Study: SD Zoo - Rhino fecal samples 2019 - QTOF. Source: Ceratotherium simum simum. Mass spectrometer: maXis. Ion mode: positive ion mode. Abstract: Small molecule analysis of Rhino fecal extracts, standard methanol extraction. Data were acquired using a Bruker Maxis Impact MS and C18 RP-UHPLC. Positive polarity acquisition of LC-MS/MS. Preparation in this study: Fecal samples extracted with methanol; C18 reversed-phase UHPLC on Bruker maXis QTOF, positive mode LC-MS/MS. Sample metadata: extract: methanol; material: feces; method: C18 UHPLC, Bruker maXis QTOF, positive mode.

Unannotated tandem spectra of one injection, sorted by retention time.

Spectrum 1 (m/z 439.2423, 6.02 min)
<peaks>
mz:437.1975 y:151
mz:303.1136 y:54
mz:300.2620 y:162
mz:299.2574 y:1000
mz:285.2381 y:93
mz:268.2633 y:146
mz:266.2484 y:68
mz:251.0887 y:50
mz:243.2249 y:50
mz:237.1080 y:89
mz:225.2172 y:64
mz:223.0940 y:50
mz:210.1891 y:47
mz:195.0979 y:49
mz:181.0803 y:63
mz:157.0172 y:108
mz:155.0091 y:94
mz:137.0587 y:102
mz:123.0408 y:121
mz:121.0613 y:45
mz:109.1016 y:104
mz:95.0871 y:51
</peaks>

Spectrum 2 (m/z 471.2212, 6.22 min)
<peaks>
mz:468.2517 y:43
mz:397.1849 y:50
mz:311.1447 y:41
mz:300.2612 y:327
mz:299.2574 y:1000
mz:296.2603 y:75
mz:221.1155 y:59
mz:213.0790 y:40
mz:209.0802 y:75
mz:181.0825 y:45
mz:155.0090 y:153
mz:153.0220 y:46
mz:137.0988 y:53
mz:123.0414 y:88
mz:98.9836 y:54
mz:95.0870 y:56
</peaks>

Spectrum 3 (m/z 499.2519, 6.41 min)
<peaks>
mz:313.2732 y:115
mz:253.0983 y:50
mz:223.0944 y:42
mz:193.0830 y:66
mz:185.0752 y:139
mz:184.0732 y:1000
mz:183.0618 y:44
mz:137.0555 y:59
mz:124.9985 y:90
mz:123.0419 y:108
mz:121.0627 y:47
</peaks>

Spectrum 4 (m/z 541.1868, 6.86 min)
<peaks>
mz:222.0471 y:123
mz:221.0448 y:1000
mz:194.0531 y:84
mz:193.0486 y:650
mz:167.0334 y:355
mz:149.0591 y:45
mz:141.0563 y:41
mz:123.0425 y:49
</peaks>

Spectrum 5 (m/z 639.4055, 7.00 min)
<peaks>
mz:639.4107 y:1000
mz:637.4118 y:15
mz:637.3476 y:16
mz:395.1655 y:17
mz:357.1577 y:15
mz:349.1621 y:21
mz:329.1559 y:17
mz:323.1453 y:25
mz:293.1327 y:22
mz:281.1353 y:20
mz:280.1611 y:15
mz:279.1164 y:15
mz:253.1460 y:16
mz:237.1078 y:20
mz:235.1388 y:16
mz:209.0777 y:21
mz:197.0769 y:24
mz:195.1026 y:14
mz:181.0820 y:26
mz:165.0882 y:15
mz:137.0570 y:22
mz:123.0411 y:27
</peaks>

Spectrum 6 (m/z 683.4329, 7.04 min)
<peaks>
mz:683.4326 y:1000
mz:681.3326 y:40
mz:385.1853 y:34
mz:383.1592 y:39
mz:381.1953 y:35
mz:369.1846 y:27
mz:339.1419 y:27
mz:329.1545 y:38
mz:323.1455 y:25
mz:311.1476 y:41
mz:309.1672 y:31
mz:305.1338 y:26
mz:281.1006 y:28
mz:271.1176 y:46
mz:255.1148 y:38
mz:237.1098 y:67
mz:211.0933 y:25
mz:197.0779 y:45
mz:181.0830 y:52
mz:165.0520 y:28
mz:135.0792 y:27
mz:123.0421 y:54
</peaks>

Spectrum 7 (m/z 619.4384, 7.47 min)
<peaks>
mz:619.4408 y:1000
mz:558.0186 y:310
mz:541.0076 y:69
mz:540.0062 y:991
mz:478.9874 y:44
mz:477.9904 y:403
mz:475.9936 y:239
mz:457.9850 y:80
mz:455.9852 y:197
mz:415.9743 y:156
mz:413.9773 y:142
mz:411.9807 y:42
mz:393.9713 y:228
mz:353.9556 y:40
mz:351.9588 y:53
mz:333.9459 y:42
mz:331.9542 y:90
mz:289.9443 y:101
mz:287.9470 y:48
mz:269.9362 y:43
</peaks>

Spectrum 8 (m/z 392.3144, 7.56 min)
<peaks>
mz:392.3134 y:74
mz:375.2983 y:64
mz:333.2611 y:68
mz:303.1844 y:86
mz:285.1708 y:81
mz:263.1806 y:139
mz:262.1770 y:1000
mz:251.1796 y:66
mz:250.1679 y:90
mz:249.1636 y:109
mz:235.1486 y:77
mz:223.1480 y:70
mz:195.1160 y:133
mz:175.1112 y:57
mz:159.1133 y:68
mz:157.1024 y:113
mz:136.0724 y:66
mz:135.1150 y:70
mz:133.0873 y:73
mz:123.0824 y:52
mz:123.0402 y:66
mz:97.0646 y:65
</peaks>

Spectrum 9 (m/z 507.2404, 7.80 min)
<peaks>
mz:507.2384 y:1000
mz:505.3534 y:19
mz:505.3039 y:28
mz:479.2429 y:50
mz:465.3347 y:25
mz:449.2290 y:33
mz:448.2245 y:58
mz:435.2536 y:55
mz:434.2103 y:33
mz:421.2336 y:18
mz:420.2296 y:44
mz:335.1774 y:23
mz:277.1052 y:15
mz:251.1209 y:19
mz:223.0948 y:21
mz:209.0805 y:22
mz:179.1027 y:16
mz:179.0718 y:20
mz:152.0752 y:16
mz:137.0565 y:25
mz:123.0817 y:23
mz:123.0423 y:33
</peaks>

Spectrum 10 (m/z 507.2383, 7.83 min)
<peaks>
mz:507.2402 y:1000
mz:505.3810 y:46
mz:505.3535 y:46
mz:505.3013 y:35
mz:479.2358 y:43
mz:465.3320 y:39
mz:449.2219 y:32
mz:448.2302 y:70
mz:435.2511 y:30
mz:434.2217 y:28
mz:277.1419 y:36
mz:223.0928 y:32
mz:209.0784 y:38
mz:196.0622 y:30
mz:191.0692 y:33
mz:179.0654 y:27
mz:168.0659 y:27
mz:161.0951 y:28
mz:152.0688 y:36
mz:123.0789 y:35
mz:123.0451 y:38
mz:93.0696 y:36
</peaks>

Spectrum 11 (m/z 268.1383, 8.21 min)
<peaks>
mz:239.1286 y:127
mz:238.1274 y:1000
mz:230.1134 y:119
mz:224.1324 y:216
mz:224.1111 y:131
mz:223.1056 y:268
mz:217.1243 y:167
mz:216.0988 y:357
mz:214.0969 y:118
mz:210.1109 y:312
mz:209.1047 y:639
mz:205.1223 y:146
mz:204.1155 y:159
mz:203.1050 y:180
mz:202.0986 y:648
mz:197.1063 y:231
mz:196.0970 y:234
mz:195.0923 y:353
mz:194.0763 y:111
mz:189.0942 y:109
mz:187.0754 y:119
mz:123.0804 y:121
</peaks>

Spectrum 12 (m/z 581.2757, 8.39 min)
<peaks>
mz:581.2756 y:1000
mz:579.4052 y:21
mz:555.2932 y:21
mz:554.2819 y:36
mz:553.2800 y:126
mz:552.2658 y:21
mz:551.2609 y:61
mz:550.2580 y:191
mz:549.2531 y:49
mz:522.2576 y:20
mz:521.2488 y:29
mz:494.2675 y:19
mz:493.2585 y:23
mz:477.2675 y:32
mz:477.2357 y:22
mz:337.1672 y:20
mz:305.1372 y:17
mz:237.1113 y:19
mz:209.0761 y:18
mz:193.0813 y:26
mz:181.0830 y:26
mz:123.0418 y:52
</peaks>

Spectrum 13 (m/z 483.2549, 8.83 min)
<peaks>
mz:483.2614 y:214
mz:481.3654 y:1000
mz:481.2447 y:155
mz:480.3536 y:163
mz:353.1981 y:109
mz:295.1520 y:195
mz:255.1211 y:101
mz:253.1432 y:108
mz:251.1252 y:204
mz:237.1097 y:361
mz:223.0944 y:123
mz:209.0783 y:282
mz:197.0790 y:195
mz:195.0984 y:250
mz:181.0837 y:258
mz:177.0858 y:115
mz:169.0492 y:106
mz:163.0714 y:121
mz:151.0752 y:104
mz:123.0803 y:129
mz:123.0410 y:280
mz:121.0624 y:153
</peaks>

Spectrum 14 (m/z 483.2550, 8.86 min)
<peaks>
mz:483.2565 y:126
mz:481.3651 y:1000
mz:481.2432 y:161
mz:293.1343 y:121
mz:255.1226 y:99
mz:237.1070 y:219
mz:235.1304 y:131
mz:223.0968 y:226
mz:221.1169 y:117
mz:215.0563 y:93
mz:209.0796 y:113
mz:195.0971 y:93
mz:193.0820 y:112
mz:183.0636 y:111
mz:181.0836 y:157
mz:179.0674 y:112
mz:169.0494 y:207
mz:137.0576 y:101
mz:127.0381 y:160
mz:124.0454 y:92
mz:123.0422 y:449
mz:109.1018 y:100
</peaks>

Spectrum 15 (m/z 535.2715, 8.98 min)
<peaks>
mz:535.2708 y:1000
mz:533.4165 y:111
mz:533.3769 y:101
mz:533.2976 y:83
mz:532.4319 y:52
mz:532.3547 y:55
mz:476.2589 y:70
mz:351.1778 y:57
mz:307.1528 y:62
mz:293.1364 y:93
mz:279.1573 y:51
mz:267.1206 y:58
mz:255.1206 y:180
mz:253.1421 y:91
mz:237.1104 y:94
mz:197.0797 y:104
mz:183.0627 y:64
mz:181.0835 y:76
mz:165.0522 y:63
mz:137.0571 y:149
mz:123.0800 y:68
mz:123.0411 y:279
</peaks>

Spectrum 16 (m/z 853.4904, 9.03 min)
<peaks>
mz:853.4929 y:1000
mz:851.5446 y:59
mz:479.2669 y:53
mz:459.2232 y:42
mz:425.2219 y:40
mz:397.1818 y:52
mz:371.1685 y:42
mz:311.1460 y:43
mz:295.1534 y:42
mz:269.1385 y:40
mz:255.1177 y:75
mz:253.1077 y:46
mz:237.1109 y:58
mz:223.0943 y:53
mz:211.0926 y:44
mz:209.0772 y:92
mz:207.0991 y:40
mz:197.0779 y:90
mz:181.0840 y:41
mz:139.0758 y:43
mz:137.0575 y:71
mz:123.0426 y:116
</peaks>

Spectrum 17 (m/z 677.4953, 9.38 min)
<peaks>
mz:677.4955 y:1000
mz:675.5098 y:60
mz:674.5435 y:38
mz:538.5205 y:48
mz:536.5465 y:109
mz:536.5046 y:83
mz:369.1880 y:60
mz:338.3405 y:72
mz:329.1559 y:93
mz:311.1440 y:38
mz:295.1528 y:43
mz:267.1174 y:52
mz:255.1205 y:90
mz:237.1094 y:64
mz:211.0931 y:59
mz:197.0775 y:56
mz:195.0965 y:51
mz:183.0627 y:61
mz:181.0821 y:93
mz:165.0544 y:36
mz:137.0561 y:65
mz:123.0415 y:150
</peaks>

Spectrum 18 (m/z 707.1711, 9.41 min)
<peaks>
mz:707.1685 y:1000
mz:705.5112 y:223
mz:705.3610 y:122
mz:387.2009 y:129
mz:367.2049 y:96
mz:329.1558 y:204
mz:327.1714 y:95
mz:313.1598 y:105
mz:291.1536 y:96
mz:277.1792 y:96
mz:267.1212 y:134
mz:255.1211 y:197
mz:251.1269 y:114
mz:237.1071 y:132
mz:211.0926 y:145
mz:209.0784 y:131
mz:197.0792 y:159
mz:195.0980 y:226
mz:183.0604 y:153
mz:181.0838 y:217
mz:137.0569 y:202
mz:123.0418 y:371
</peaks>

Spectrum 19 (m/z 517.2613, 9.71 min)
<peaks>
mz:517.2649 y:177
mz:515.4473 y:464
mz:515.3667 y:198
mz:515.2770 y:151
mz:329.1520 y:134
mz:325.1576 y:172
mz:269.1361 y:154
mz:255.1209 y:394
mz:237.1093 y:209
mz:235.1333 y:134
mz:223.0930 y:157
mz:209.0779 y:186
mz:197.0792 y:358
mz:195.0981 y:392
mz:193.0831 y:208
mz:183.0639 y:168
mz:181.0824 y:464
mz:179.0675 y:213
mz:177.0884 y:170
mz:165.0517 y:138
mz:137.0558 y:257
mz:123.0418 y:1000
</peaks>

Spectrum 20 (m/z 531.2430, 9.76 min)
<peaks>
mz:529.4439 y:210
mz:529.4132 y:206
mz:529.2919 y:178
mz:403.1928 y:171
mz:341.1516 y:158
mz:329.1559 y:289
mz:307.1534 y:172
mz:271.1140 y:243
mz:269.1350 y:190
mz:267.1208 y:246
mz:255.1207 y:553
mz:237.1108 y:227
mz:223.0919 y:187
mz:211.0948 y:301
mz:209.0781 y:374
mz:197.0777 y:518
mz:195.0989 y:266
mz:181.0845 y:448
mz:179.0654 y:158
mz:137.0573 y:408
mz:123.0419 y:1000
mz:121.0630 y:159
</peaks>

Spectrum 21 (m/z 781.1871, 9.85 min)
<peaks>
mz:781.1870 y:1000
mz:779.5624 y:132
mz:779.4141 y:87
mz:778.5654 y:95
mz:403.1936 y:107
mz:369.1880 y:112
mz:355.0719 y:106
mz:329.1592 y:101
mz:299.0573 y:92
mz:295.1522 y:89
mz:255.1217 y:175
mz:253.1039 y:148
mz:237.1098 y:173
mz:223.0914 y:109
mz:211.0932 y:128
mz:209.0779 y:103
mz:197.0779 y:139
mz:195.1016 y:111
mz:193.0833 y:101
mz:181.0842 y:201
mz:137.0564 y:131
mz:123.0410 y:244
</peaks>

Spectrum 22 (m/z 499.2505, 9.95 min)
<peaks>
mz:497.2665 y:295
mz:309.1681 y:272
mz:295.1514 y:359
mz:255.1199 y:582
mz:253.1038 y:240
mz:251.1270 y:385
mz:237.1098 y:645
mz:235.1276 y:220
mz:231.0653 y:290
mz:223.0931 y:539
mz:209.0800 y:405
mz:197.0767 y:273
mz:195.0998 y:672
mz:183.0637 y:245
mz:181.0836 y:732
mz:179.1027 y:234
mz:179.0676 y:297
mz:177.0889 y:239
mz:163.0706 y:225
mz:137.0572 y:582
mz:123.0416 y:1000
mz:121.0622 y:297
</peaks>

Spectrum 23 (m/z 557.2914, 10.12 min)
<peaks>
mz:557.2854 y:261
mz:353.1947 y:200
mz:329.1580 y:210
mz:311.1445 y:227
mz:295.1518 y:472
mz:277.1404 y:214
mz:267.1197 y:222
mz:255.1153 y:300
mz:253.1411 y:328
mz:251.1228 y:253
mz:237.1092 y:435
mz:235.1284 y:218
mz:223.0947 y:290
mz:209.0784 y:306
mz:197.0802 y:379
mz:195.0978 y:402
mz:193.0839 y:334
mz:183.0635 y:214
mz:181.0852 y:703
mz:179.0676 y:407
mz:137.0565 y:525
mz:123.0415 y:1000
</peaks>

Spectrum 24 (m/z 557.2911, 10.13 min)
<peaks>
mz:557.2913 y:171
mz:555.2864 y:173
mz:313.1596 y:164
mz:311.1454 y:238
mz:309.1662 y:164
mz:295.1507 y:272
mz:283.1115 y:216
mz:255.1216 y:327
mz:253.1052 y:156
mz:239.0893 y:160
mz:237.1097 y:583
mz:223.0948 y:248
mz:221.1127 y:196
mz:211.0939 y:209
mz:209.0787 y:286
mz:197.0781 y:348
mz:195.0990 y:341
mz:193.0847 y:206
mz:181.0838 y:569
mz:179.1049 y:158
mz:137.0581 y:336
mz:123.0413 y:1000
</peaks>

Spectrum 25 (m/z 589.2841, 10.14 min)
<peaks>
mz:587.5468 y:230
mz:587.4989 y:407
mz:587.4658 y:259
mz:587.3879 y:196
mz:587.3079 y:219
mz:341.1591 y:188
mz:330.1630 y:223
mz:329.1573 y:525
mz:311.1479 y:271
mz:269.1361 y:192
mz:255.1192 y:476
mz:237.1073 y:438
mz:211.0948 y:320
mz:209.0777 y:337
mz:197.0782 y:648
mz:195.0996 y:366
mz:193.0835 y:230
mz:183.0630 y:263
mz:181.0840 y:456
mz:179.0670 y:204
mz:137.0580 y:564
mz:123.0405 y:1000
</peaks>

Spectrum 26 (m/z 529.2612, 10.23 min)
<peaks>
mz:325.1654 y:149
mz:283.1129 y:189
mz:281.1370 y:156
mz:271.1141 y:225
mz:267.1213 y:227
mz:255.1179 y:424
mz:239.0884 y:166
mz:238.1133 y:154
mz:237.1099 y:250
mz:225.0727 y:184
mz:223.0920 y:259
mz:211.0923 y:159
mz:209.0799 y:433
mz:197.0777 y:523
mz:195.0973 y:362
mz:193.0829 y:186
mz:181.0836 y:392
mz:179.0667 y:237
mz:165.0528 y:142
mz:137.0571 y:433
mz:123.0416 y:1000
mz:121.0640 y:200
</peaks>

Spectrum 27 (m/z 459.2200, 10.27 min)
<peaks>
mz:457.2422 y:162
mz:329.1558 y:239
mz:270.1422 y:201
mz:269.1360 y:623
mz:255.1185 y:717
mz:253.1064 y:168
mz:239.0883 y:221
mz:237.1101 y:154
mz:197.0782 y:738
mz:195.0997 y:161
mz:193.0826 y:164
mz:183.0618 y:583
mz:181.0831 y:575
mz:179.0674 y:145
mz:165.0523 y:282
mz:139.0712 y:217
mz:138.0629 y:238
mz:137.0575 y:634
mz:123.0816 y:148
mz:123.0414 y:1000
mz:121.0619 y:265
mz:97.0639 y:157
</peaks>

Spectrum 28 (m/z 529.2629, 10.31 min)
<peaks>
mz:529.2652 y:195
mz:527.3064 y:179
mz:527.2786 y:168
mz:339.1770 y:204
mz:329.1564 y:212
mz:325.1642 y:216
mz:283.1159 y:218
mz:267.1220 y:249
mz:255.1221 y:422
mz:253.1051 y:195
mz:223.0944 y:250
mz:211.0948 y:212
mz:209.0794 y:366
mz:197.0769 y:375
mz:195.0995 y:212
mz:193.0829 y:270
mz:183.0630 y:199
mz:181.0840 y:427
mz:179.1063 y:254
mz:179.0660 y:231
mz:137.0571 y:406
mz:123.0425 y:1000
</peaks>

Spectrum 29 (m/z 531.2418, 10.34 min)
<peaks>
mz:529.4264 y:349
mz:529.3445 y:208
mz:343.1728 y:222
mz:329.1599 y:281
mz:271.1189 y:181
mz:255.1190 y:746
mz:253.1080 y:217
mz:251.1276 y:183
mz:237.1104 y:295
mz:223.0948 y:203
mz:211.0896 y:263
mz:209.0787 y:386
mz:197.0781 y:586
mz:195.0989 y:372
mz:193.0838 y:369
mz:183.0619 y:227
mz:181.0837 y:556
mz:179.1038 y:222
mz:179.0686 y:222
mz:137.0567 y:520
mz:123.0420 y:1000
mz:121.0618 y:203
</peaks>

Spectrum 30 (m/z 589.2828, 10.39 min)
<peaks>
mz:587.5392 y:256
mz:587.4621 y:294
mz:587.4246 y:202
mz:329.1570 y:653
mz:327.1417 y:173
mz:313.1620 y:266
mz:311.1483 y:238
mz:269.1364 y:218
mz:267.1194 y:201
mz:255.1193 y:610
mz:253.1033 y:239
mz:251.1261 y:258
mz:237.1082 y:331
mz:211.0940 y:426
mz:209.0798 y:310
mz:197.0781 y:502
mz:195.0988 y:245
mz:193.0837 y:221
mz:181.0849 y:523
mz:179.0701 y:183
mz:137.0566 y:521
mz:123.0419 y:1000
</peaks>

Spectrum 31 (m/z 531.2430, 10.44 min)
<peaks>
mz:529.4604 y:283
mz:529.4086 y:284
mz:529.2561 y:209
mz:343.1729 y:208
mz:339.1768 y:215
mz:283.1122 y:187
mz:269.1346 y:259
mz:267.1216 y:266
mz:255.1202 y:360
mz:253.1036 y:302
mz:237.1089 y:322
mz:223.0934 y:206
mz:211.0943 y:394
mz:209.0803 y:295
mz:197.0775 y:799
mz:195.0987 y:368
mz:193.0842 y:299
mz:183.0626 y:259
mz:181.0832 y:471
mz:179.0662 y:242
mz:137.0573 y:586
mz:123.0414 y:1000
</peaks>

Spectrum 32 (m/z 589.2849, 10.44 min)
<peaks>
mz:587.5422 y:201
mz:587.4931 y:257
mz:587.4440 y:214
mz:329.1561 y:646
mz:325.1604 y:210
mz:311.1473 y:297
mz:295.1485 y:248
mz:269.1339 y:229
mz:255.1194 y:643
mz:253.1399 y:196
mz:237.1081 y:513
mz:211.0938 y:330
mz:209.0788 y:384
mz:197.0793 y:572
mz:195.0981 y:268
mz:193.0817 y:239
mz:183.0628 y:300
mz:181.0825 y:492
mz:179.0674 y:220
mz:137.0570 y:586
mz:123.0410 y:1000
mz:121.0633 y:239
</peaks>

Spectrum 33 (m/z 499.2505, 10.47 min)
<peaks>
mz:499.2500 y:277
mz:309.1680 y:208
mz:295.1510 y:300
mz:255.1197 y:462
mz:253.1038 y:308
mz:251.1230 y:282
mz:237.1089 y:636
mz:235.1309 y:340
mz:223.0945 y:359
mz:221.1169 y:298
mz:209.0782 y:374
mz:197.0786 y:426
mz:195.0986 y:398
mz:193.0844 y:267
mz:183.0618 y:223
mz:181.0833 y:822
mz:179.1032 y:363
mz:179.0660 y:235
mz:177.0874 y:351
mz:165.0526 y:211
mz:137.0582 y:366
mz:123.0411 y:1000
</peaks>

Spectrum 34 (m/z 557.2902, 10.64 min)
<peaks>
mz:557.2966 y:257
mz:555.3118 y:223
mz:555.2689 y:189
mz:311.1478 y:200
mz:295.1493 y:185
mz:255.1196 y:320
mz:251.1260 y:221
mz:239.1222 y:164
mz:237.1102 y:367
mz:235.1289 y:179
mz:223.0919 y:284
mz:221.1154 y:181
mz:209.0780 y:281
mz:197.0767 y:308
mz:195.0985 y:329
mz:193.0836 y:171
mz:183.0622 y:218
mz:181.0826 y:501
mz:179.0674 y:205
mz:177.0872 y:200
mz:137.0562 y:297
mz:123.0416 y:1000
</peaks>

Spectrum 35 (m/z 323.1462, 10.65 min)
<peaks>
mz:323.1453 y:1000
mz:321.2014 y:272
mz:321.1657 y:277
mz:321.1322 y:243
mz:266.1053 y:89
mz:265.1056 y:318
mz:263.1591 y:278
mz:263.1229 y:115
mz:261.1103 y:115
mz:237.1093 y:176
mz:235.1296 y:302
mz:233.1525 y:114
mz:219.0980 y:165
mz:209.0780 y:256
mz:195.1000 y:100
mz:193.0815 y:302
mz:191.0694 y:197
mz:183.0622 y:117
mz:179.1058 y:94
mz:179.0715 y:122
mz:177.0874 y:99
mz:121.0633 y:272
</peaks>

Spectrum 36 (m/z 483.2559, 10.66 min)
<peaks>
mz:483.2575 y:429
mz:481.2758 y:376
mz:481.2393 y:284
mz:351.1808 y:248
mz:295.1513 y:368
mz:293.1364 y:286
mz:277.1422 y:219
mz:253.1391 y:247
mz:251.1243 y:252
mz:237.1098 y:675
mz:235.1302 y:342
mz:223.0950 y:413
mz:209.0784 y:495
mz:197.0772 y:304
mz:195.0998 y:331
mz:193.0830 y:210
mz:183.0630 y:215
mz:181.0831 y:535
mz:179.0671 y:284
mz:177.0873 y:260
mz:137.0571 y:295
mz:123.0415 y:1000
</peaks>

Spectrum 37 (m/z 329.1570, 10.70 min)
<peaks>
mz:329.1584 y:315
mz:327.1813 y:106
mz:256.1240 y:81
mz:255.1189 y:1000
mz:253.1423 y:81
mz:225.0721 y:95
mz:223.0989 y:109
mz:197.0790 y:531
mz:195.0981 y:71
mz:183.0624 y:600
mz:181.0858 y:244
mz:179.1033 y:117
mz:165.0542 y:116
mz:163.0766 y:77
mz:139.0727 y:84
mz:138.0615 y:135
mz:137.0585 y:265
mz:125.0200 y:131
mz:124.0875 y:80
mz:123.0405 y:722
mz:121.0608 y:183
mz:93.0686 y:68
</peaks>

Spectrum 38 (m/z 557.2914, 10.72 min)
<peaks>
mz:557.2972 y:221
mz:555.3032 y:234
mz:555.2784 y:227
mz:329.1551 y:206
mz:313.1617 y:191
mz:311.1448 y:196
mz:295.1504 y:243
mz:255.1172 y:340
mz:253.1391 y:253
mz:253.1056 y:206
mz:251.1247 y:242
mz:237.1076 y:494
mz:235.1303 y:271
mz:223.0925 y:214
mz:211.0925 y:189
mz:209.0767 y:307
mz:197.0772 y:354
mz:195.0986 y:367
mz:193.0823 y:214
mz:181.0836 y:612
mz:137.0571 y:315
mz:123.0415 y:1000
</peaks>

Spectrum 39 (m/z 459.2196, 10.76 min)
<peaks>
mz:457.2420 y:163
mz:403.2871 y:113
mz:329.1560 y:244
mz:269.1354 y:366
mz:255.1200 y:735
mz:253.1413 y:155
mz:251.1248 y:133
mz:237.1098 y:180
mz:235.1316 y:117
mz:223.0942 y:110
mz:209.0776 y:158
mz:197.0781 y:431
mz:195.0973 y:265
mz:193.0833 y:189
mz:183.0626 y:407
mz:181.0830 y:356
mz:179.0662 y:250
mz:165.0520 y:193
mz:138.0630 y:150
mz:137.0571 y:608
mz:123.0418 y:1000
mz:121.0631 y:128
</peaks>

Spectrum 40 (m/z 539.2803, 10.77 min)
<peaks>
mz:539.2743 y:452
mz:537.3341 y:294
mz:537.2675 y:506
mz:295.1476 y:568
mz:277.1412 y:262
mz:267.1225 y:349
mz:265.1075 y:255
mz:255.1212 y:302
mz:251.1226 y:320
mz:237.1102 y:791
mz:235.1303 y:508
mz:221.1155 y:244
mz:211.0905 y:245
mz:209.0776 y:464
mz:197.0776 y:363
mz:195.0992 y:625
mz:193.0831 y:506
mz:181.0821 y:695
mz:177.0890 y:414
mz:137.0574 y:502
mz:123.0421 y:1000
mz:121.0617 y:267
</peaks>

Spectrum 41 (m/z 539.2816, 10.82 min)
<peaks>
mz:539.2819 y:518
mz:537.2946 y:402
mz:537.2722 y:338
mz:351.1747 y:352
mz:323.1486 y:274
mz:295.1520 y:563
mz:293.1357 y:316
mz:277.1411 y:343
mz:255.1198 y:263
mz:251.1254 y:271
mz:237.1115 y:921
mz:235.1310 y:444
mz:221.1131 y:300
mz:209.0770 y:369
mz:197.0764 y:302
mz:195.0968 y:389
mz:193.0840 y:471
mz:181.0824 y:588
mz:179.0683 y:382
mz:177.0880 y:267
mz:137.0560 y:342
mz:123.0421 y:1000
</peaks>

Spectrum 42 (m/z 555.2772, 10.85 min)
<peaks>
mz:555.2795 y:323
mz:553.2945 y:292
mz:313.1636 y:223
mz:309.1693 y:202
mz:267.1194 y:189
mz:255.1200 y:325
mz:253.1037 y:245
mz:251.1251 y:200
mz:237.1101 y:410
mz:235.1277 y:201
mz:223.0971 y:360
mz:221.1151 y:189
mz:211.0927 y:254
mz:209.0800 y:417
mz:197.0782 y:462
mz:195.0983 y:369
mz:193.0833 y:404
mz:181.0833 y:580
mz:179.0667 y:198
mz:137.0575 y:398
mz:123.0415 y:1000
mz:121.0622 y:230
</peaks>

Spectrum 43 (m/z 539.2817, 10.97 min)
<peaks>
mz:539.2809 y:361
mz:537.2977 y:322
mz:537.2657 y:409
mz:351.1795 y:303
mz:295.1516 y:572
mz:295.1130 y:253
mz:293.1341 y:299
mz:277.1404 y:336
mz:251.1238 y:292
mz:239.1252 y:245
mz:237.1095 y:704
mz:235.1283 y:504
mz:223.0939 y:366
mz:209.0774 y:324
mz:197.0790 y:438
mz:195.0985 y:456
mz:193.0818 y:371
mz:181.0833 y:820
mz:179.0682 y:313
mz:163.0742 y:241
mz:137.0560 y:440
mz:123.0417 y:1000
</peaks>

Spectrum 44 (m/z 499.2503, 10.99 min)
<peaks>
mz:499.2521 y:285
mz:497.2674 y:312
mz:325.1606 y:240
mz:295.1523 y:464
mz:255.1207 y:475
mz:253.1391 y:287
mz:251.1250 y:355
mz:237.1084 y:729
mz:235.1320 y:239
mz:223.0933 y:418
mz:209.0789 y:367
mz:197.0789 y:428
mz:195.0994 y:496
mz:193.0836 y:294
mz:183.0606 y:285
mz:181.0820 y:746
mz:179.1053 y:249
mz:179.0680 y:298
mz:177.0871 y:304
mz:165.0514 y:277
mz:137.0578 y:359
mz:123.0410 y:1000
</peaks>

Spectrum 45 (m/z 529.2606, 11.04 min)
<peaks>
mz:529.2626 y:233
mz:325.1608 y:180
mz:323.1494 y:179
mz:295.1534 y:175
mz:267.1193 y:338
mz:255.1203 y:378
mz:251.1236 y:176
mz:237.1082 y:260
mz:223.0923 y:244
mz:211.0956 y:291
mz:209.0769 y:572
mz:207.1001 y:187
mz:197.0773 y:435
mz:195.0981 y:266
mz:193.0837 y:189
mz:183.0634 y:165
mz:181.0830 y:569
mz:179.0671 y:209
mz:138.0631 y:158
mz:137.0569 y:531
mz:123.0413 y:1000
mz:121.0612 y:227
</peaks>

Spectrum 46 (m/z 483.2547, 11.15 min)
<peaks>
mz:483.2600 y:538
mz:481.2502 y:355
mz:353.1913 y:424
mz:351.1787 y:276
mz:295.1497 y:497
mz:293.1354 y:263
mz:277.1435 y:271
mz:255.1199 y:363
mz:251.1237 y:348
mz:237.1088 y:779
mz:235.1285 y:443
mz:223.0920 y:620
mz:221.1157 y:281
mz:209.0781 y:452
mz:197.0788 y:277
mz:193.0833 y:467
mz:183.0621 y:307
mz:181.0825 y:645
mz:179.0664 y:376
mz:137.0567 y:666
mz:123.0409 y:1000
mz:121.0632 y:287
</peaks>

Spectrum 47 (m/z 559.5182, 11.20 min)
<peaks>
mz:559.5174 y:1000
mz:557.4191 y:27
mz:557.2877 y:28
mz:313.1617 y:34
mz:311.1502 y:27
mz:295.1516 y:28
mz:255.1214 y:43
mz:253.1406 y:32
mz:239.1240 y:23
mz:237.1087 y:53
mz:235.1323 y:25
mz:223.0936 y:30
mz:211.0929 y:29
mz:209.0791 y:46
mz:197.0798 y:43
mz:195.0991 y:36
mz:183.0619 y:27
mz:181.0839 y:105
mz:179.0659 y:25
mz:165.0528 y:30
mz:137.0576 y:51
mz:123.0423 y:133
</peaks>

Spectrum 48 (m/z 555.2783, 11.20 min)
<peaks>
mz:555.2806 y:303
mz:553.2911 y:346
mz:552.6282 y:253
mz:311.1465 y:287
mz:309.1691 y:282
mz:295.1513 y:430
mz:295.1138 y:300
mz:267.1227 y:306
mz:255.1219 y:463
mz:253.1407 y:256
mz:251.1247 y:412
mz:237.1100 y:1000
mz:235.1282 y:337
mz:223.0946 y:385
mz:209.0793 y:505
mz:197.0781 y:561
mz:195.0992 y:536
mz:193.0839 y:323
mz:181.0831 y:762
mz:163.0749 y:322
mz:137.0579 y:469
mz:123.0423 y:713
</peaks>

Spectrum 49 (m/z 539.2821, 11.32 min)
<peaks>
mz:539.2815 y:111
mz:537.2991 y:74
mz:537.2603 y:71
mz:299.3070 y:130
mz:295.1522 y:127
mz:293.1361 y:86
mz:283.2823 y:162
mz:282.2792 y:1000
mz:281.2950 y:130
mz:255.1194 y:75
mz:251.1240 y:71
mz:237.1078 y:177
mz:235.1303 y:79
mz:223.0928 y:91
mz:209.0779 y:83
mz:197.0761 y:82
mz:195.0983 y:89
mz:193.0830 y:90
mz:181.0830 y:125
mz:179.0667 y:85
mz:137.0576 y:98
mz:123.0416 y:251
</peaks>

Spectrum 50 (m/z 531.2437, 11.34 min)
<peaks>
mz:529.4542 y:220
mz:529.4075 y:277
mz:529.2740 y:236
mz:369.1891 y:222
mz:329.1575 y:230
mz:311.1445 y:192
mz:283.1160 y:237
mz:269.1376 y:185
mz:267.1208 y:363
mz:255.1213 y:650
mz:237.1116 y:264
mz:211.0919 y:351
mz:209.0782 y:389
mz:197.0769 y:550
mz:195.0992 y:352
mz:193.0828 y:253
mz:183.0629 y:228
mz:181.0827 y:762
mz:179.1064 y:192
mz:179.0678 y:389
mz:137.0573 y:540
mz:123.0420 y:1000
</peaks>

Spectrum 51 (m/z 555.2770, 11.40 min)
<peaks>
mz:555.2827 y:262
mz:553.2769 y:282
mz:552.6403 y:259
mz:351.1758 y:250
mz:311.1431 y:239
mz:295.1527 y:344
mz:293.1342 y:277
mz:267.1182 y:308
mz:253.1057 y:311
mz:251.1257 y:369
mz:237.1086 y:565
mz:223.0938 y:327
mz:209.0772 y:489
mz:207.0988 y:250
mz:197.0777 y:317
mz:195.0978 y:465
mz:193.0831 y:377
mz:181.0834 y:719
mz:179.0647 y:247
mz:137.0570 y:283
mz:123.0413 y:1000
mz:121.0637 y:269
</peaks>

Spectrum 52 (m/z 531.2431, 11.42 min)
<peaks>
mz:529.4249 y:180
mz:529.2617 y:303
mz:339.1737 y:136
mz:283.1179 y:137
mz:267.1173 y:207
mz:255.1210 y:784
mz:251.1236 y:179
mz:239.1252 y:181
mz:237.1084 y:285
mz:223.0927 y:203
mz:221.1143 y:147
mz:211.0932 y:266
mz:209.0792 y:318
mz:207.0991 y:171
mz:197.0775 y:449
mz:195.0992 y:309
mz:193.0824 y:260
mz:181.0836 y:618
mz:179.0675 y:342
mz:165.0512 y:142
mz:137.0569 y:515
mz:123.0417 y:1000
</peaks>

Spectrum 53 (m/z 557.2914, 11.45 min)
<peaks>
mz:557.2906 y:405
mz:555.2747 y:343
mz:313.1599 y:244
mz:311.1468 y:370
mz:295.1499 y:373
mz:283.1162 y:234
mz:255.1210 y:448
mz:253.1408 y:289
mz:253.1033 y:317
mz:251.1242 y:322
mz:237.1102 y:403
mz:235.1308 y:242
mz:223.0945 y:357
mz:221.1131 y:236
mz:209.0771 y:342
mz:197.0773 y:478
mz:195.0979 y:518
mz:181.0840 y:880
mz:179.1021 y:257
mz:179.0676 y:285
mz:137.0569 y:571
mz:123.0409 y:1000
</peaks>

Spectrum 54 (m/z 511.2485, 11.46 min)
<peaks>
mz:509.3047 y:203
mz:509.2668 y:322
mz:325.1619 y:256
mz:311.1436 y:202
mz:309.1290 y:209
mz:295.1515 y:209
mz:267.1219 y:353
mz:251.1261 y:343
mz:249.1131 y:216
mz:239.0898 y:201
mz:237.1083 y:475
mz:235.1302 y:233
mz:223.0944 y:426
mz:221.1148 y:199
mz:209.0779 y:434
mz:207.0984 y:239
mz:197.0777 y:382
mz:195.0995 y:443
mz:193.0836 y:394
mz:181.0842 y:621
mz:137.0565 y:309
mz:123.0413 y:1000
</peaks>

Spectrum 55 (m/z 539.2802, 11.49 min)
<peaks>
mz:539.2783 y:367
mz:537.2631 y:263
mz:307.1545 y:221
mz:295.1531 y:425
mz:293.1732 y:238
mz:293.1354 y:341
mz:282.2794 y:1000
mz:279.1201 y:239
mz:277.1400 y:250
mz:251.1252 y:349
mz:237.1083 y:405
mz:235.1282 y:213
mz:223.0940 y:290
mz:209.0775 y:355
mz:195.0976 y:344
mz:193.0824 y:363
mz:181.0835 y:561
mz:179.0679 y:296
mz:177.0887 y:222
mz:163.0734 y:240
mz:137.0560 y:284
mz:123.0418 y:788
</peaks>

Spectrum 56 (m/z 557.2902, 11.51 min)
<peaks>
mz:557.2923 y:401
mz:555.2751 y:389
mz:313.1628 y:307
mz:311.1464 y:275
mz:295.1505 y:409
mz:293.1331 y:278
mz:255.1195 y:396
mz:253.1040 y:221
mz:251.1236 y:304
mz:237.1098 y:484
mz:235.1288 y:224
mz:223.0947 y:232
mz:209.0784 y:375
mz:197.0764 y:472
mz:195.0989 y:301
mz:193.0827 y:221
mz:183.0622 y:323
mz:181.0831 y:767
mz:179.1049 y:245
mz:179.0674 y:250
mz:137.0578 y:320
mz:123.0410 y:1000
</peaks>

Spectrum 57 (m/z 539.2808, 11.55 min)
<peaks>
mz:539.2778 y:271
mz:537.2628 y:384
mz:409.2244 y:209
mz:351.1759 y:235
mz:295.1502 y:557
mz:293.1339 y:312
mz:282.2787 y:766
mz:277.1397 y:231
mz:255.1166 y:252
mz:251.1246 y:308
mz:237.1096 y:369
mz:235.1290 y:356
mz:223.0933 y:296
mz:221.1147 y:220
mz:209.0773 y:260
mz:195.0999 y:448
mz:193.0839 y:412
mz:181.0828 y:770
mz:179.0670 y:256
mz:177.0880 y:329
mz:137.0572 y:287
mz:123.0420 y:1000
</peaks>

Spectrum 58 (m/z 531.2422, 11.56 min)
<peaks>
mz:529.4161 y:400
mz:529.2662 y:262
mz:325.1586 y:187
mz:283.1150 y:256
mz:267.1204 y:334
mz:255.1195 y:711
mz:251.1239 y:268
mz:237.1096 y:375
mz:235.1315 y:192
mz:223.0934 y:217
mz:211.0935 y:372
mz:209.0781 y:413
mz:197.0785 y:613
mz:195.0980 y:266
mz:193.0845 y:214
mz:183.0609 y:343
mz:181.0844 y:443
mz:163.0706 y:240
mz:138.0621 y:195
mz:137.0579 y:550
mz:123.0414 y:1000
mz:121.0625 y:184
</peaks>

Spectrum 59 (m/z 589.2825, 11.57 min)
<peaks>
mz:587.4583 y:198
mz:587.3034 y:225
mz:329.1572 y:692
mz:313.1601 y:228
mz:311.1464 y:298
mz:295.1490 y:195
mz:283.1163 y:250
mz:267.1194 y:183
mz:255.1194 y:609
mz:251.1240 y:194
mz:237.1080 y:423
mz:211.0936 y:458
mz:209.0784 y:491
mz:197.0780 y:415
mz:195.0993 y:364
mz:193.0830 y:194
mz:183.0641 y:221
mz:181.0820 y:417
mz:179.0672 y:214
mz:165.0526 y:185
mz:137.0565 y:642
mz:123.0416 y:1000
</peaks>

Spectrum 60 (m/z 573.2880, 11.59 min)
<peaks>
mz:329.1582 y:412
mz:313.1606 y:346
mz:311.1486 y:244
mz:295.1521 y:359
mz:269.1356 y:243
mz:267.1192 y:321
mz:255.1201 y:629
mz:253.1385 y:219
mz:251.1253 y:239
mz:239.1257 y:229
mz:237.1100 y:497
mz:223.0945 y:216
mz:211.0943 y:218
mz:209.0804 y:306
mz:197.0781 y:468
mz:195.0987 y:387
mz:193.0848 y:277
mz:183.0613 y:239
mz:181.0836 y:677
mz:177.0892 y:251
mz:137.0569 y:606
mz:123.0418 y:1000
</peaks>

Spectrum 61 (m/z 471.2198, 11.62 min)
<peaks>
mz:469.3080 y:215
mz:469.2436 y:328
mz:295.1502 y:219
mz:283.1175 y:178
mz:281.1356 y:299
mz:267.1204 y:385
mz:265.1425 y:182
mz:255.1207 y:351
mz:238.1129 y:172
mz:237.1103 y:281
mz:223.0925 y:299
mz:209.0777 y:657
mz:207.0975 y:283
mz:197.0765 y:301
mz:195.0979 y:319
mz:193.0833 y:360
mz:181.0823 y:622
mz:179.1046 y:197
mz:179.0663 y:319
mz:165.0531 y:182
mz:137.0572 y:388
mz:123.0422 y:1000
</peaks>

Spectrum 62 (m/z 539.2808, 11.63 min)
<peaks>
mz:537.2963 y:363
mz:537.2717 y:344
mz:409.2162 y:242
mz:293.1365 y:259
mz:291.1563 y:241
mz:282.2786 y:268
mz:279.1209 y:265
mz:277.1425 y:302
mz:267.1199 y:272
mz:251.1244 y:270
mz:237.1088 y:726
mz:235.1283 y:366
mz:223.0939 y:435
mz:209.0773 y:355
mz:197.0780 y:367
mz:195.0971 y:522
mz:193.0843 y:332
mz:181.0824 y:688
mz:177.0880 y:271
mz:163.0721 y:285
mz:137.0584 y:318
mz:123.0416 y:1000
</peaks>

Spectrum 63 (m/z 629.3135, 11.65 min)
<peaks>
mz:629.3161 y:274
mz:627.3336 y:277
mz:329.1559 y:897
mz:327.1423 y:268
mz:325.1618 y:470
mz:313.1610 y:453
mz:311.1477 y:468
mz:267.1182 y:298
mz:255.1188 y:757
mz:253.1406 y:332
mz:251.1245 y:333
mz:237.1102 y:497
mz:211.0944 y:346
mz:209.0774 y:534
mz:197.0791 y:795
mz:195.0968 y:464
mz:193.0835 y:636
mz:183.0624 y:351
mz:181.0826 y:937
mz:179.0668 y:307
mz:137.0571 y:580
mz:123.0413 y:1000
</peaks>
